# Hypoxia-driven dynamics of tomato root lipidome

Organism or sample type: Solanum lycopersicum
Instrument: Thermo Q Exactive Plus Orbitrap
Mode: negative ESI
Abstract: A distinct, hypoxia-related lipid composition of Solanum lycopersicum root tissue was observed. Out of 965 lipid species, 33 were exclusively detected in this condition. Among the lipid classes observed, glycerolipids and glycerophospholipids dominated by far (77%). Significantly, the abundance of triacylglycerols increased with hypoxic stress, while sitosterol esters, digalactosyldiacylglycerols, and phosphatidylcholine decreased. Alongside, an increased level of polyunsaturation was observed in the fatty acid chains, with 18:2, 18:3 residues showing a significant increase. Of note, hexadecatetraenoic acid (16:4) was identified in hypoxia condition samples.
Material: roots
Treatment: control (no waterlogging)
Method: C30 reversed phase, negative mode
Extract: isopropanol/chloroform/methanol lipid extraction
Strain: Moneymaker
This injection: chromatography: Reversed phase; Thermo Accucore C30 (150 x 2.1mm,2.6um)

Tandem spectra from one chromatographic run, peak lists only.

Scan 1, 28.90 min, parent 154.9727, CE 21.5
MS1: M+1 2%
58.9900(116), 60.9856(282), 68.9943(182), 101.0369(18), 112.9843(999), 154.9727(21)

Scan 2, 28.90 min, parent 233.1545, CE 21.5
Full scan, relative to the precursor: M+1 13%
83.0486(18), 112.9843(75), 138.9988(185), 144.9510(22), 157.8840(15), 158.8922(20), 176.9404(14), 188.9426(55), 189.9385(12), 200.8648(30), 200.9390(57), 201.8632(20), 201.9403(47), 233.1533(999)

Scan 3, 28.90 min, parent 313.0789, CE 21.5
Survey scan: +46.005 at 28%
69.0458(173), 69.0500(395), 75.0073(346), 91.0206(999), 103.0177(21), 112.9839(40), 239.8317(24), 255.2339(51), 297.0459(45)

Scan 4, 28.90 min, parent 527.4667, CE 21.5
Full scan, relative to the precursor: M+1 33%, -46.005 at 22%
70.9600(55), 93.0165(13), 99.9510(11), 112.9841(21), 435.4248(21), 486.9006(14), 524.1459(12), 527.4665(999)

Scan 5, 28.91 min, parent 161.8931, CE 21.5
100.9244(26), 118.0282(19), 118.9914(14), 161.8897(999)

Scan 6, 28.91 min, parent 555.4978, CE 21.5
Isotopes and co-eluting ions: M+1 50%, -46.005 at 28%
51.0795(15), 107.8895(17), 152.8156(14), 210.9167(15), 463.4535(33), 493.1041(18), 555.4982(999)

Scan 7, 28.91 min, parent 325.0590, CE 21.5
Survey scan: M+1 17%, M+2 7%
70.8928(9), 161.0173(12), 162.0247(300), 163.0325(155), 325.0588(999)

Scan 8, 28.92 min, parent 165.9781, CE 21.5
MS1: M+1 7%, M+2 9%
57.9745(9), 134.0055(12), 165.9781(999)

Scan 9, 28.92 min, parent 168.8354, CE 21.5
97.0644(6), 100.9658(11), 125.0596(9), 125.0959(86), 134.8640(24), 168.8353(999)

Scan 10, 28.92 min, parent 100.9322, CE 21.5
57.0330(37), 65.0254(14), 100.9322(999)

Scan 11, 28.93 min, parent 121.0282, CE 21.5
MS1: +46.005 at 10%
71.0084(154), 94.0283(45), 121.0282(999)

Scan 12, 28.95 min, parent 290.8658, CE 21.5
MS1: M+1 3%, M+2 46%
112.9844(34), 164.8879(90), 258.8758(999), 258.9040(17), 290.8669(21)
